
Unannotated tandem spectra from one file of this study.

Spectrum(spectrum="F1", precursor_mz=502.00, peak_list=[(73.000, 1.000), (74.000, 0.082), (75.000, 0.089), (103.000, 0.136), (117.000, 0.053), (129.000, 0.143), (133.000, 0.065), (147.000, 0.229), (149.000, 0.069), (169.000, 0.098), (191.000, 0.051), (217.000, 0.131), (354.000, 0.135), (361.000, 0.072)])

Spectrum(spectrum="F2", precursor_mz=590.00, peak_list=[(73.000, 0.688), (74.000, 0.045), (232.000, 1.000), (233.000, 0.197), (234.000, 0.048)])

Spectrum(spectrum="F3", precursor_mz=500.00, peak_list=[(73.000, 1.000), (74.000, 0.079), (75.000, 0.264), (103.000, 0.072), (129.000, 0.067), (133.000, 0.061), (147.000, 0.142), (217.000, 0.116)])

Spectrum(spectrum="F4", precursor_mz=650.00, peak_list=[(73.000, 1.000), (75.000, 0.989), (77.000, 0.133), (85.000, 0.087), (129.000, 0.153), (133.000, 0.238), (147.000, 0.331), (149.000, 0.140), (191.000, 0.099), (204.000, 0.123), (217.000, 0.740), (218.000, 0.201), (219.000, 0.127), (232.000, 0.100)])

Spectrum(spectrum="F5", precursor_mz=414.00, peak_list=[(73.000, 1.000), (74.000, 0.081), (75.000, 0.237), (103.000, 0.090), (117.000, 0.045), (129.000, 0.092), (133.000, 0.051), (147.000, 0.164), (169.000, 0.077), (217.000, 0.101), (361.000, 0.100), (362.000, 0.040)])

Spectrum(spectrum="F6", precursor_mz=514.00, peak_list=[(73.000, 1.000), (74.000, 0.103), (75.000, 0.117), (103.000, 0.113), (117.000, 0.063), (129.000, 0.125), (133.000, 0.050), (147.000, 0.145), (169.000, 0.105), (202.000, 0.053), (217.000, 0.113), (243.000, 0.049), (361.000, 0.131), (362.000, 0.048)])

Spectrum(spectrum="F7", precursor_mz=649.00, peak_list=[(73.000, 0.961), (100.000, 0.185), (103.000, 0.183), (172.000, 0.182), (174.000, 0.300), (246.000, 0.185), (289.000, 0.262), (290.000, 0.198), (377.000, 0.374), (378.000, 1.000), (379.000, 0.450), (380.000, 0.175), (450.000, 0.383), (451.000, 0.255)])

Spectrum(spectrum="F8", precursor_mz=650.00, peak_list=[(73.000, 1.000), (75.000, 0.595), (77.000, 0.072), (85.000, 0.063), (103.000, 0.098), (129.000, 0.116), (133.000, 0.175), (147.000, 0.163), (149.000, 0.060), (191.000, 0.077), (217.000, 0.729), (218.000, 0.176), (219.000, 0.113), (232.000, 0.060)])

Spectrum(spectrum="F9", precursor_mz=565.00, peak_list=[(73.000, 1.000), (74.000, 0.085), (75.000, 0.091), (103.000, 0.128), (129.000, 0.102), (147.000, 0.126), (173.000, 0.043), (217.000, 0.096), (246.000, 0.163), (247.000, 0.131), (297.000, 0.048)])

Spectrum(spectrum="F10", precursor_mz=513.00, peak_list=[(73.000, 1.000), (74.000, 0.084), (75.000, 0.110), (133.000, 0.059), (147.000, 0.231), (204.000, 0.531), (205.000, 0.101), (206.000, 0.042)])

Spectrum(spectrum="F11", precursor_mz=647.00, peak_list=[(73.000, 0.304), (75.000, 0.091), (79.000, 0.075), (101.000, 0.094), (121.000, 0.075), (143.000, 0.081), (147.000, 0.073), (149.000, 0.128), (160.000, 1.000), (161.000, 0.078), (177.000, 0.077), (192.000, 0.069), (202.000, 0.069), (280.000, 0.082)])

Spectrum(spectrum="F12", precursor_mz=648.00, peak_list=[(73.000, 1.000), (74.000, 0.067), (75.000, 0.117), (103.000, 0.045), (129.000, 0.040), (133.000, 0.043), (147.000, 0.158), (191.000, 0.056), (207.000, 0.049), (219.000, 0.060), (255.000, 0.084), (307.000, 0.060), (345.000, 0.095)])

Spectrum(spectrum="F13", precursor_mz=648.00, peak_list=[(73.000, 0.936), (74.000, 0.069), (75.000, 0.059), (103.000, 0.353), (117.000, 0.057), (129.000, 0.329), (147.000, 0.244), (169.000, 0.059), (191.000, 0.113), (204.000, 1.000), (205.000, 0.205), (206.000, 0.080), (217.000, 0.199), (243.000, 0.054)])

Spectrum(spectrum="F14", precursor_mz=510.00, peak_list=[(73.000, 1.000), (74.000, 0.095), (75.000, 0.110), (103.000, 0.070), (129.000, 0.058), (147.000, 0.108), (169.000, 0.047), (217.000, 0.349), (218.000, 0.091), (316.000, 0.088)])

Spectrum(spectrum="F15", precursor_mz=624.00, peak_list=[(71.000, 0.153), (73.000, 1.000), (75.000, 0.297), (83.000, 0.098), (101.000, 0.128), (103.000, 0.522), (129.000, 0.919), (130.000, 0.123), (131.000, 0.154), (147.000, 0.451), (191.000, 0.139), (203.000, 0.176), (218.000, 0.478), (219.000, 0.112)])

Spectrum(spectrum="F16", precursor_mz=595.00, peak_list=[(73.000, 1.000), (74.000, 0.080), (77.000, 0.047), (103.000, 0.128), (117.000, 0.052), (129.000, 0.136), (147.000, 0.103), (169.000, 0.065), (202.000, 0.147), (227.000, 0.068), (228.000, 0.049), (361.000, 0.067)])

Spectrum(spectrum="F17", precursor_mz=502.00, peak_list=[(73.000, 1.000), (74.000, 0.089), (75.000, 0.200), (147.000, 0.093), (149.000, 0.042), (192.000, 0.047), (217.000, 0.338), (218.000, 0.089)])

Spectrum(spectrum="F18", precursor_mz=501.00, peak_list=[(73.000, 1.000), (74.000, 0.090), (75.000, 0.176), (147.000, 0.094), (149.000, 0.040), (192.000, 0.040), (217.000, 0.323), (218.000, 0.081)])

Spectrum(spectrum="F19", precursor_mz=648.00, peak_list=[(71.000, 0.113), (73.000, 1.000), (74.000, 0.092), (75.000, 0.221), (83.000, 0.071), (101.000, 0.102), (103.000, 0.137), (117.000, 0.085), (129.000, 0.185), (131.000, 0.064), (133.000, 0.096), (147.000, 0.326), (203.000, 0.091), (455.000, 0.069)])

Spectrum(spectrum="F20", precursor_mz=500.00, peak_list=[(73.000, 1.000), (74.000, 0.082), (75.000, 0.099), (103.000, 0.089), (117.000, 0.043), (129.000, 0.093), (130.000, 0.059), (133.000, 0.045), (147.000, 0.175), (169.000, 0.069), (217.000, 0.150), (264.000, 0.060), (361.000, 0.067)])

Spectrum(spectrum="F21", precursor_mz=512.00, peak_list=[(73.000, 1.000), (74.000, 0.092), (75.000, 0.121), (101.000, 0.109), (133.000, 0.113), (147.000, 0.231), (211.000, 0.137), (217.000, 0.068), (227.000, 0.119), (299.000, 0.154), (300.000, 0.050), (315.000, 0.059), (357.000, 0.093), (387.000, 0.045)])

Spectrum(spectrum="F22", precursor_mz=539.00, peak_list=[(73.000, 1.000), (74.000, 0.086), (75.000, 0.509), (103.000, 0.067), (117.000, 0.049), (129.000, 0.067), (130.000, 0.297), (131.000, 0.056), (133.000, 0.055), (147.000, 0.176), (155.000, 0.067), (217.000, 0.173), (218.000, 0.056), (219.000, 0.052)])

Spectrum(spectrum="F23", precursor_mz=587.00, peak_list=[(73.000, 1.000), (74.000, 0.084), (75.000, 0.074), (103.000, 0.103), (117.000, 0.041), (129.000, 0.104), (133.000, 0.041), (147.000, 0.176), (169.000, 0.087), (217.000, 0.089), (243.000, 0.040), (264.000, 0.084), (361.000, 0.090)])

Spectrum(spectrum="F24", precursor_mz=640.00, peak_list=[(73.000, 1.000), (75.000, 0.699), (79.000, 0.072), (81.000, 0.114), (91.000, 0.129), (93.000, 0.107), (95.000, 0.120), (105.000, 0.119), (107.000, 0.101), (119.000, 0.090), (121.000, 0.089), (129.000, 0.291), (133.000, 0.069), (145.000, 0.082)])

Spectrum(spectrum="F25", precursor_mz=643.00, peak_list=[(73.000, 1.000), (74.000, 0.068), (75.000, 0.120), (179.000, 0.096), (193.000, 0.056), (209.000, 0.103), (221.000, 0.045), (223.000, 0.118)])

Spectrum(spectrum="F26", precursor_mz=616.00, peak_list=[(73.000, 0.648), (75.000, 1.000), (77.000, 0.217), (79.000, 0.544), (81.000, 0.521), (91.000, 0.493), (93.000, 0.393), (95.000, 0.295), (105.000, 0.380), (107.000, 0.284), (119.000, 0.320), (125.000, 0.241), (129.000, 0.937), (145.000, 0.203)])

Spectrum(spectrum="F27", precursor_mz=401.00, peak_list=[(70.000, 0.093), (71.000, 0.500), (73.000, 1.000), (74.000, 0.091), (75.000, 0.246), (83.000, 0.099), (85.000, 0.298), (97.000, 0.091), (99.000, 0.105), (103.000, 0.057), (113.000, 0.058), (147.000, 0.049), (297.000, 0.308), (298.000, 0.086)])

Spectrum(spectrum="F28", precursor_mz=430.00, peak_list=[(70.000, 0.061), (71.000, 0.303), (73.000, 1.000), (74.000, 0.091), (75.000, 0.314), (85.000, 0.182), (97.000, 0.057), (99.000, 0.063), (103.000, 0.054), (129.000, 0.052), (147.000, 0.061), (232.000, 0.076), (257.000, 0.077)])

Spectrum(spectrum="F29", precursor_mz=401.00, peak_list=[(71.000, 0.183), (73.000, 1.000), (74.000, 0.091), (75.000, 0.302), (85.000, 0.106), (103.000, 0.050), (147.000, 0.042), (297.000, 0.259), (298.000, 0.071)])

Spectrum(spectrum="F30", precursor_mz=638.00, peak_list=[(73.000, 1.000), (74.000, 0.096), (75.000, 0.527), (77.000, 0.043), (103.000, 0.067), (160.000, 0.059), (177.000, 0.044), (209.000, 0.082), (297.000, 0.142), (298.000, 0.048), (323.000, 0.041), (368.000, 0.058)])

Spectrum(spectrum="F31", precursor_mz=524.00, peak_list=[(71.000, 0.358), (73.000, 1.000), (75.000, 0.728), (79.000, 0.293), (81.000, 0.383), (91.000, 0.367), (93.000, 0.284), (95.000, 0.367), (105.000, 0.353), (107.000, 0.278), (119.000, 0.271), (121.000, 0.239), (129.000, 0.863), (145.000, 0.223)])

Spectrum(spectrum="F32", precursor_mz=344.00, peak_list=[(73.000, 1.000), (74.000, 0.086), (75.000, 0.106), (101.000, 0.059), (103.000, 0.238), (117.000, 0.277), (129.000, 0.053), (131.000, 0.047), (133.000, 0.180), (147.000, 0.524), (148.000, 0.085), (149.000, 0.059), (205.000, 0.215), (218.000, 0.095)])

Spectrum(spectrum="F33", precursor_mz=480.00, peak_list=[(73.000, 1.000), (74.000, 0.102), (75.000, 0.162), (89.000, 0.052), (118.000, 0.072), (135.000, 0.070), (147.000, 0.861), (148.000, 0.148), (149.000, 0.085), (161.000, 0.177), (190.000, 0.065), (219.000, 0.074), (293.000, 0.145), (308.000, 0.098)])

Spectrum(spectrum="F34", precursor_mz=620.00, peak_list=[(73.000, 1.000), (74.000, 0.097), (75.000, 0.359), (77.000, 0.101), (78.000, 0.048), (79.000, 0.056), (81.000, 0.084), (91.000, 0.075), (95.000, 0.052), (103.000, 0.060), (129.000, 0.091), (140.000, 0.066), (327.000, 0.144), (328.000, 0.045)])

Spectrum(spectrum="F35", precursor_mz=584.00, peak_list=[(73.000, 1.000), (74.000, 0.091), (75.000, 0.276), (79.000, 0.100), (81.000, 0.146), (83.000, 0.253), (91.000, 0.110), (93.000, 0.100), (95.000, 0.071), (105.000, 0.079), (129.000, 0.160), (147.000, 0.138), (217.000, 0.115), (393.000, 0.074)])

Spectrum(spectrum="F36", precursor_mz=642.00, peak_list=[(71.000, 0.204), (75.000, 0.414), (85.000, 0.105), (101.000, 0.109), (103.000, 0.588), (129.000, 1.000), (130.000, 0.148), (131.000, 0.145), (147.000, 0.303), (149.000, 0.073), (191.000, 0.133), (203.000, 0.210), (218.000, 0.585), (219.000, 0.132)])

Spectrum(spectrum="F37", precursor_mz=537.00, peak_list=[(73.000, 0.767), (75.000, 0.582), (79.000, 0.299), (81.000, 0.531), (83.000, 1.000), (91.000, 0.324), (93.000, 0.273), (95.000, 0.234), (97.000, 0.182), (105.000, 0.295), (107.000, 0.207), (119.000, 0.227), (129.000, 0.662), (133.000, 0.207)])

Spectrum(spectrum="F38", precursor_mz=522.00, peak_list=[(73.000, 1.000), (74.000, 0.091), (75.000, 0.136), (103.000, 0.139), (117.000, 0.076), (129.000, 0.146), (147.000, 0.190), (169.000, 0.109), (191.000, 0.056), (204.000, 0.113), (217.000, 0.135), (243.000, 0.048), (361.000, 0.165), (362.000, 0.064)])

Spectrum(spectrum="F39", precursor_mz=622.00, peak_list=[(71.000, 0.176), (73.000, 1.000), (75.000, 0.307), (81.000, 0.115), (83.000, 0.149), (95.000, 0.104), (101.000, 0.118), (103.000, 0.226), (117.000, 0.148), (129.000, 0.362), (131.000, 0.109), (133.000, 0.121), (147.000, 0.328), (203.000, 0.119)])

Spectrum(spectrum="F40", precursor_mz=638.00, peak_list=[(73.000, 1.000), (75.000, 0.592), (79.000, 0.287), (81.000, 0.411), (83.000, 0.320), (91.000, 0.303), (93.000, 0.258), (95.000, 0.283), (105.000, 0.285), (107.000, 0.230), (119.000, 0.239), (121.000, 0.156), (129.000, 0.601), (145.000, 0.165)])

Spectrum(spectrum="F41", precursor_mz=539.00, peak_list=[(73.000, 0.603), (75.000, 0.460), (79.000, 0.212), (81.000, 0.317), (91.000, 0.297), (93.000, 0.248), (95.000, 0.340), (105.000, 0.322), (107.000, 0.266), (119.000, 0.274), (121.000, 0.235), (129.000, 1.000), (131.000, 0.191), (145.000, 0.234)])

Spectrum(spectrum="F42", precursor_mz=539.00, peak_list=[(73.000, 1.000), (75.000, 0.706), (77.000, 0.115), (79.000, 0.229), (81.000, 0.284), (83.000, 0.130), (91.000, 0.226), (93.000, 0.190), (95.000, 0.201), (105.000, 0.207), (107.000, 0.158), (119.000, 0.167), (129.000, 0.246), (133.000, 0.117)])

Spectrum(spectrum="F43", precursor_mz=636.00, peak_list=[(73.000, 1.000), (74.000, 0.085), (75.000, 0.283), (79.000, 0.061), (81.000, 0.067), (103.000, 0.120), (129.000, 0.182), (133.000, 0.065), (135.000, 0.061), (147.000, 0.143), (204.000, 0.123), (207.000, 0.114), (217.000, 0.162), (361.000, 0.112)])

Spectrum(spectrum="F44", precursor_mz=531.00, peak_list=[(73.000, 1.000), (74.000, 0.084), (75.000, 0.158), (83.000, 0.076), (133.000, 0.079), (147.000, 0.438), (148.000, 0.071), (149.000, 0.072), (211.000, 0.047), (245.000, 0.116), (273.000, 0.214), (274.000, 0.050), (319.000, 0.049), (375.000, 0.048)])

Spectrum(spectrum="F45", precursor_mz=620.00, peak_list=[(71.000, 0.100), (73.000, 1.000), (74.000, 0.096), (75.000, 0.424), (79.000, 0.100), (85.000, 0.100), (91.000, 0.095), (97.000, 0.108), (103.000, 0.171), (105.000, 0.097), (129.000, 0.291), (133.000, 0.108), (204.000, 0.146), (217.000, 0.166)])

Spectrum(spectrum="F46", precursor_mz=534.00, peak_list=[(73.000, 0.201), (91.000, 0.597), (105.000, 0.308), (115.000, 0.142), (117.000, 0.234), (119.000, 0.243), (131.000, 0.245), (133.000, 0.196), (147.000, 0.989), (149.000, 0.167), (191.000, 0.294), (237.000, 0.130), (441.000, 1.000), (442.000, 0.534)])

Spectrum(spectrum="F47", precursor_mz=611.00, peak_list=[(73.000, 1.000), (75.000, 0.556), (79.000, 0.180), (81.000, 0.246), (91.000, 0.220), (93.000, 0.192), (95.000, 0.234), (97.000, 0.174), (105.000, 0.192), (107.000, 0.151), (117.000, 0.169), (129.000, 0.366), (147.000, 0.194), (218.000, 0.223)])

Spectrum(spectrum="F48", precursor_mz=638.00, peak_list=[(73.000, 1.000), (75.000, 0.873), (81.000, 0.121), (83.000, 0.122), (91.000, 0.115), (101.000, 0.135), (103.000, 0.995), (129.000, 0.655), (130.000, 0.114), (131.000, 0.153), (147.000, 0.382), (203.000, 0.138), (218.000, 0.284), (219.000, 0.142)])

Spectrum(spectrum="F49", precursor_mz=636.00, peak_list=[(73.000, 1.000), (74.000, 0.084), (77.000, 0.049), (117.000, 0.065), (129.000, 0.045), (147.000, 0.120), (148.000, 0.041), (202.000, 0.589), (203.000, 0.137), (204.000, 0.100), (207.000, 0.071), (217.000, 0.146), (218.000, 0.040), (316.000, 0.089)])

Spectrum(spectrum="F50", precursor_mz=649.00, peak_list=[(73.000, 1.000), (75.000, 0.925), (79.000, 0.574), (81.000, 0.708), (91.000, 0.613), (93.000, 0.636), (95.000, 0.714), (105.000, 0.552), (107.000, 0.553), (109.000, 0.414), (119.000, 0.389), (121.000, 0.345), (133.000, 0.293), (135.000, 0.313)])

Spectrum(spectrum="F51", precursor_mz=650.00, peak_list=[(71.000, 0.081), (73.000, 1.000), (74.000, 0.116), (75.000, 0.056), (85.000, 0.110), (109.000, 0.046), (191.000, 0.153), (195.000, 0.061), (219.000, 0.240), (267.000, 0.062), (282.000, 0.052), (307.000, 0.090), (341.000, 0.052), (577.000, 0.050)])

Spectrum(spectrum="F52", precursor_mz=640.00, peak_list=[(71.000, 0.067), (73.000, 1.000), (74.000, 0.092), (75.000, 0.187), (103.000, 0.164), (129.000, 0.074), (135.000, 0.074), (147.000, 0.075), (169.000, 0.086), (191.000, 0.072), (204.000, 0.322), (205.000, 0.090), (217.000, 0.161), (361.000, 0.138)])

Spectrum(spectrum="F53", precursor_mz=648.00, peak_list=[(73.000, 1.000), (74.000, 0.099), (75.000, 0.170), (103.000, 0.162), (117.000, 0.064), (129.000, 0.156), (147.000, 0.209), (169.000, 0.099), (191.000, 0.068), (204.000, 0.448), (205.000, 0.105), (217.000, 0.206), (218.000, 0.052), (361.000, 0.080)])

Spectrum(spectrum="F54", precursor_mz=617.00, peak_list=[(71.000, 0.201), (73.000, 1.000), (74.000, 0.108), (75.000, 0.299), (85.000, 0.115), (179.000, 0.555), (192.000, 0.293), (203.000, 0.117), (219.000, 0.483), (221.000, 0.256), (236.000, 0.519), (237.000, 0.164), (238.000, 0.297), (488.000, 0.109)])

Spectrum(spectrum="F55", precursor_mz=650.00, peak_list=[(73.000, 1.000), (74.000, 0.085), (75.000, 0.182), (133.000, 0.068), (147.000, 0.348), (148.000, 0.057), (149.000, 0.068), (183.000, 0.042), (211.000, 0.057), (273.000, 0.192), (274.000, 0.048)])

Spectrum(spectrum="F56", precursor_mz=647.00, peak_list=[(71.000, 0.456), (73.000, 1.000), (74.000, 0.198), (75.000, 0.292), (85.000, 0.227), (97.000, 0.214), (103.000, 0.397), (116.000, 0.211), (117.000, 0.208), (129.000, 0.559), (147.000, 0.448), (203.000, 0.251), (511.000, 0.202), (512.000, 0.206)])

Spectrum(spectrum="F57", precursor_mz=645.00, peak_list=[(83.000, 0.283), (91.000, 1.000), (105.000, 0.525), (107.000, 0.254), (115.000, 0.373), (117.000, 0.507), (119.000, 0.408), (129.000, 0.279), (131.000, 0.458), (147.000, 0.712), (159.000, 0.232), (191.000, 0.831), (316.000, 0.686), (317.000, 0.297)])

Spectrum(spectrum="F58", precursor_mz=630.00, peak_list=[(71.000, 0.168), (73.000, 1.000), (74.000, 0.094), (75.000, 0.097), (83.000, 0.060), (85.000, 0.080), (179.000, 0.083), (191.000, 0.147), (219.000, 0.533), (220.000, 0.091), (267.000, 0.068), (307.000, 0.134), (576.000, 0.153), (577.000, 0.138)])

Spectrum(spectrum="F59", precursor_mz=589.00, peak_list=[(73.000, 1.000), (74.000, 0.087), (75.000, 0.119), (103.000, 0.083), (129.000, 0.065), (147.000, 0.118), (202.000, 0.608), (203.000, 0.116), (204.000, 0.105), (207.000, 0.049), (217.000, 0.052)])

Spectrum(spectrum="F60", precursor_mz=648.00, peak_list=[(73.000, 0.355), (77.000, 0.083), (103.000, 0.158), (116.000, 0.107), (129.000, 0.129), (143.000, 0.080), (147.000, 0.307), (191.000, 0.232), (204.000, 1.000), (205.000, 0.119), (209.000, 0.079), (217.000, 0.209), (259.000, 0.137), (282.000, 0.085)])

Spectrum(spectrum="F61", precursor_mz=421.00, peak_list=[(73.000, 1.000), (74.000, 0.104), (75.000, 0.535), (77.000, 0.088), (84.000, 0.114), (100.000, 0.173), (116.000, 0.417), (117.000, 0.113), (132.000, 0.397), (133.000, 0.090), (147.000, 0.140), (174.000, 0.594), (175.000, 0.077), (218.000, 0.080)])

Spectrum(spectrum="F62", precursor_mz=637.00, peak_list=[(73.000, 1.000), (74.000, 0.107), (75.000, 0.158), (77.000, 0.111), (91.000, 0.190), (126.000, 0.075), (133.000, 0.082), (147.000, 0.086), (149.000, 0.082), (193.000, 0.188), (223.000, 0.249), (267.000, 0.331), (268.000, 0.088), (282.000, 0.107)])

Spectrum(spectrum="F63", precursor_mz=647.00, peak_list=[(73.000, 1.000), (74.000, 0.091), (75.000, 0.172), (89.000, 0.040), (102.000, 0.075), (103.000, 0.055), (117.000, 0.194), (130.000, 0.050), (133.000, 0.081), (147.000, 0.119), (189.000, 0.044), (204.000, 0.048), (217.000, 0.045), (231.000, 0.040)])

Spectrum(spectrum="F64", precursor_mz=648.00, peak_list=[(73.000, 1.000), (126.000, 0.474), (137.000, 0.231), (165.000, 0.200), (193.000, 0.225), (223.000, 0.515), (224.000, 0.112), (253.000, 0.363), (267.000, 0.592), (268.000, 0.188), (282.000, 0.268), (297.000, 0.596), (298.000, 0.186), (312.000, 0.282)])

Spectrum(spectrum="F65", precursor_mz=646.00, peak_list=[(73.000, 1.000), (74.000, 0.089), (75.000, 0.096), (89.000, 0.042), (103.000, 0.044), (147.000, 0.174), (204.000, 0.128)])

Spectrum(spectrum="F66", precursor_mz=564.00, peak_list=[(73.000, 1.000), (74.000, 0.103), (75.000, 0.134), (120.000, 0.071), (134.000, 0.071), (176.000, 0.086), (192.000, 0.326), (193.000, 0.076), (222.000, 0.324), (223.000, 0.082), (266.000, 0.375), (267.000, 0.123), (281.000, 0.243), (282.000, 0.070)])

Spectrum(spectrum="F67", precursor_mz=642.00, peak_list=[(73.000, 1.000), (74.000, 0.101), (75.000, 0.210), (77.000, 0.058), (89.000, 0.042), (147.000, 0.144), (171.000, 0.041), (175.000, 0.043), (245.000, 0.045), (249.000, 0.061), (279.000, 0.087)])

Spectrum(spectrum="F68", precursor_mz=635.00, peak_list=[(73.000, 1.000), (74.000, 0.085), (75.000, 0.182), (103.000, 0.108), (117.000, 0.050), (129.000, 0.095), (140.000, 0.505), (147.000, 0.156), (169.000, 0.082), (217.000, 0.072), (361.000, 0.112), (362.000, 0.043)])

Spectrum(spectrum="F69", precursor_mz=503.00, peak_list=[(73.000, 1.000), (74.000, 0.080), (75.000, 0.066), (103.000, 0.180), (129.000, 0.065), (147.000, 0.092), (217.000, 0.074), (360.000, 0.048), (361.000, 0.259), (362.000, 0.121), (363.000, 0.049), (437.000, 0.060)])

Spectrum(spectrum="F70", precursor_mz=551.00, peak_list=[(73.000, 0.933), (74.000, 0.079), (75.000, 0.107), (81.000, 0.064), (95.000, 0.081), (100.000, 0.062), (102.000, 0.041), (103.000, 0.046), (116.000, 0.054), (147.000, 0.104), (188.000, 0.042), (204.000, 1.000), (205.000, 0.201), (206.000, 0.079)])

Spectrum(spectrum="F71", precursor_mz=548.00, peak_list=[(70.000, 0.189), (71.000, 0.195), (73.000, 0.295), (76.000, 0.068), (77.000, 0.050), (83.000, 0.065), (84.000, 0.047), (104.000, 0.092), (113.000, 0.058), (132.000, 0.047), (149.000, 1.000), (150.000, 0.105), (167.000, 0.333), (204.000, 0.050)])

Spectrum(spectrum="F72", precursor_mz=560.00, peak_list=[(73.000, 1.000), (74.000, 0.100), (75.000, 0.111), (103.000, 0.061), (117.000, 0.048), (129.000, 0.109), (131.000, 0.042), (133.000, 0.042), (147.000, 0.143), (175.000, 0.041), (204.000, 0.135), (217.000, 0.223), (218.000, 0.041)])

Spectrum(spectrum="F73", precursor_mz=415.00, peak_list=[(73.000, 1.000), (74.000, 0.075), (75.000, 0.123), (103.000, 0.067), (117.000, 0.169), (129.000, 0.089), (131.000, 0.048), (133.000, 0.048), (147.000, 0.203), (191.000, 0.068), (204.000, 0.058), (217.000, 0.140), (273.000, 0.066), (363.000, 0.046)])

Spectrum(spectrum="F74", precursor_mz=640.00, peak_list=[(73.000, 1.000), (74.000, 0.115), (75.000, 0.157), (103.000, 0.091), (129.000, 0.098), (130.000, 0.123), (144.000, 0.080), (147.000, 0.131), (160.000, 0.257), (161.000, 0.054), (204.000, 0.351), (205.000, 0.072), (356.000, 0.301), (357.000, 0.149)])

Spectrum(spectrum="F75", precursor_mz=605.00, peak_list=[(73.000, 1.000), (74.000, 0.108), (75.000, 0.064), (77.000, 0.066), (79.000, 0.042), (89.000, 0.044), (103.000, 0.106), (117.000, 0.067), (132.000, 0.242), (133.000, 0.054), (147.000, 0.198), (217.000, 0.040)])

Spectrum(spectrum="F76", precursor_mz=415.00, peak_list=[(73.000, 1.000), (74.000, 0.081), (75.000, 0.163), (82.000, 0.046), (100.000, 0.047), (101.000, 0.055), (103.000, 0.053), (117.000, 0.130), (130.000, 0.117), (133.000, 0.048), (144.000, 0.065), (147.000, 0.052), (262.000, 0.430), (263.000, 0.101)])

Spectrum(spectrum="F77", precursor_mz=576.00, peak_list=[(73.000, 1.000), (74.000, 0.215), (75.000, 0.183), (77.000, 0.075), (79.000, 0.097), (101.000, 0.090), (103.000, 0.191), (110.000, 0.206), (116.000, 0.235), (117.000, 0.486), (147.000, 0.195), (148.000, 0.185), (149.000, 0.101), (191.000, 0.075)])

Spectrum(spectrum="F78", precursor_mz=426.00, peak_list=[(73.000, 1.000), (74.000, 0.085), (75.000, 0.065), (89.000, 0.100), (103.000, 0.281), (117.000, 0.140), (129.000, 0.129), (133.000, 0.089), (147.000, 0.347), (157.000, 0.118), (205.000, 0.215), (217.000, 0.108), (319.000, 0.227), (320.000, 0.078)])

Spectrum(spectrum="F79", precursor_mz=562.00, peak_list=[(71.000, 0.077), (73.000, 1.000), (74.000, 0.085), (75.000, 0.061), (85.000, 0.051), (103.000, 0.248), (129.000, 0.059), (133.000, 0.062), (147.000, 0.211), (217.000, 0.113), (292.000, 0.095), (333.000, 0.057)])

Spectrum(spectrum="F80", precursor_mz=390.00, peak_list=[(72.000, 0.050), (73.000, 1.000), (74.000, 0.960), (75.000, 0.092), (76.000, 0.071), (100.000, 0.105), (104.000, 0.150), (131.000, 0.052), (133.000, 0.062), (134.000, 0.061), (147.000, 0.328), (148.000, 0.105), (236.000, 0.343), (237.000, 0.073)])

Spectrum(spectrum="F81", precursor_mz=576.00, peak_list=[(73.000, 1.000), (74.000, 0.070), (143.000, 0.055), (147.000, 0.246), (189.000, 0.042), (292.000, 0.082), (333.000, 0.145), (334.000, 0.051)])

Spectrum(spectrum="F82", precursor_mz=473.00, peak_list=[(73.000, 1.000), (74.000, 0.079), (75.000, 0.102), (117.000, 0.146), (133.000, 0.042), (147.000, 0.181)])

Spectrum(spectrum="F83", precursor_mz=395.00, peak_list=[(73.000, 1.000), (74.000, 0.087), (75.000, 0.147), (103.000, 0.066), (117.000, 0.044), (129.000, 0.070), (133.000, 0.057), (147.000, 0.100), (189.000, 0.043), (204.000, 0.156), (217.000, 0.129)])

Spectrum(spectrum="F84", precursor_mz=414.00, peak_list=[(73.000, 1.000), (74.000, 0.175), (75.000, 0.187), (87.000, 0.060), (89.000, 0.042), (160.000, 0.094), (333.000, 0.064)])

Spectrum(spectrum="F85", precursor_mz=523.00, peak_list=[(73.000, 1.000), (74.000, 0.087), (75.000, 0.100), (103.000, 0.079), (117.000, 0.047), (129.000, 0.073), (147.000, 0.189), (169.000, 0.053), (191.000, 0.040), (204.000, 0.079), (217.000, 0.086), (267.000, 0.069), (361.000, 0.068)])

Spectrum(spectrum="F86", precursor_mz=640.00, peak_list=[(71.000, 0.109), (73.000, 1.000), (74.000, 0.096), (129.000, 0.171), (133.000, 0.263), (147.000, 0.326), (159.000, 0.252), (160.000, 0.150), (191.000, 0.311), (207.000, 0.165), (217.000, 0.193), (260.000, 0.417), (305.000, 0.103), (318.000, 0.197)])

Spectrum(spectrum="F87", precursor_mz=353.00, peak_list=[(72.000, 0.050), (73.000, 0.667), (75.000, 1.000), (83.000, 0.048), (93.000, 0.054), (97.000, 0.062), (117.000, 0.101), (138.000, 0.074), (139.000, 0.082), (147.000, 0.081), (149.000, 0.103), (169.000, 0.085), (187.000, 0.091), (303.000, 0.041)])

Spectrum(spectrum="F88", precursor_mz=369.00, peak_list=[(73.000, 1.000), (74.000, 0.083), (75.000, 0.085), (103.000, 0.065), (117.000, 0.046), (129.000, 0.052), (133.000, 0.040), (147.000, 0.136), (191.000, 0.174), (204.000, 0.296), (205.000, 0.060), (217.000, 0.054)])

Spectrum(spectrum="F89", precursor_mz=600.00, peak_list=[(73.000, 1.000), (74.000, 0.090), (75.000, 0.199), (89.000, 0.077), (129.000, 0.083), (147.000, 0.104), (157.000, 0.179), (173.000, 0.202), (316.000, 0.043)])

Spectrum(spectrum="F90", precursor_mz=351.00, peak_list=[(73.000, 0.894), (74.000, 0.098), (75.000, 1.000), (76.000, 0.072), (77.000, 0.080), (116.000, 0.054), (117.000, 0.988), (118.000, 0.100), (129.000, 0.418), (131.000, 0.149), (132.000, 0.345), (133.000, 0.083), (145.000, 0.162), (285.000, 0.179)])

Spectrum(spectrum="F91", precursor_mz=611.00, peak_list=[(73.000, 1.000), (74.000, 0.084), (75.000, 0.066), (89.000, 0.065), (103.000, 0.243), (117.000, 0.048), (133.000, 0.059), (147.000, 0.190), (186.000, 0.047), (201.000, 0.055), (217.000, 0.106), (349.000, 0.064)])
